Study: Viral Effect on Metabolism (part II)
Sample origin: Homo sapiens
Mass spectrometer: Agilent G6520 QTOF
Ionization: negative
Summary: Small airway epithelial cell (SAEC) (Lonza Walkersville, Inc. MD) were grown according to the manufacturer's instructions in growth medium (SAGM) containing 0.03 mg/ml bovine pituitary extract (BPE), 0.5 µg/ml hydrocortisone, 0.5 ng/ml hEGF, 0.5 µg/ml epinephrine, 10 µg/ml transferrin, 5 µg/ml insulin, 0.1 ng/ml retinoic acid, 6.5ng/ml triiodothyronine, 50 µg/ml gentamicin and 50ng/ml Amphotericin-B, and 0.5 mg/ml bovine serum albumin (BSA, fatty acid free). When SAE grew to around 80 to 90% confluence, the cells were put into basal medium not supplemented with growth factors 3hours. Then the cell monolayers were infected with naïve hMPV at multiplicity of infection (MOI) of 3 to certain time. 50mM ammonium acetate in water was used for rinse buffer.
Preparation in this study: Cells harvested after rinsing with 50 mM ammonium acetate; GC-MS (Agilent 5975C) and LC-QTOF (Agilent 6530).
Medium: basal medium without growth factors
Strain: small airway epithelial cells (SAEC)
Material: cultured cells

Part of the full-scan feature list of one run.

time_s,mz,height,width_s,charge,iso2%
330,249.030,7.7e3,84,1,-
336,788.543,9.1e4,27,1,13
336,808.510,5.0e3,31,1,-
338,784.511,8.2e3,29,1,-
340,786.528,5.9e4,27,1,-
348,135.031,8.0e3,37,-,-
348,782.493,5.4e3,32,-,-
349,760.512,6.3e4,28,1,13
357,758.496,2.2e4,29,1,-
365,732.480,1.0e4,31,1,20
372,253.074,5.9e3,166,-,-
373,271.084,4.4e3,141,-,-
377,233.045,1.0e4,109,1,-
380,248.972,1.7e4,148,-,-
381,249.032,8.1e3,23,1,-
384,503.160,8.2e3,62,-,-
388,180.066,1.4e4,52,-,-
390,154.947,6.6e3,136,-,-
401,118.051,1.2e4,32,-,-
403,183.017,7.7e3,26,-,-
404,343.093,7.8e3,26,1,-
411,203.020,8.9e3,23,1,-
417,497.136,9.8e3,15,1,13
417,109.041,7.1e3,18,-,-
417,351.071,5.0e3,20,-,-
418,227.065,7.5e3,18,1,-
419,147.066,7.5e3,16,-,-
420,665.188,4.5e3,42,-,-
422,180.078,1.2e4,5,1,-
422,497.145,9.3e3,6,-,-
422,116.082,6.2e3,5,-,-
423,146.075,5.4e4,5,-,-
423,172.969,4.8e3,5,-,-
423,253.086,4.7e3,5,-,-
424,183.029,6.1e3,5,-,-
424,209.080,4.4e3,5,-,-
425,313.124,1.5e5,5,-,-
425,481.171,2.9e4,6,1,-
425,118.061,1.0e4,5,-,-
428,982.992,8.3e4,3,1,-
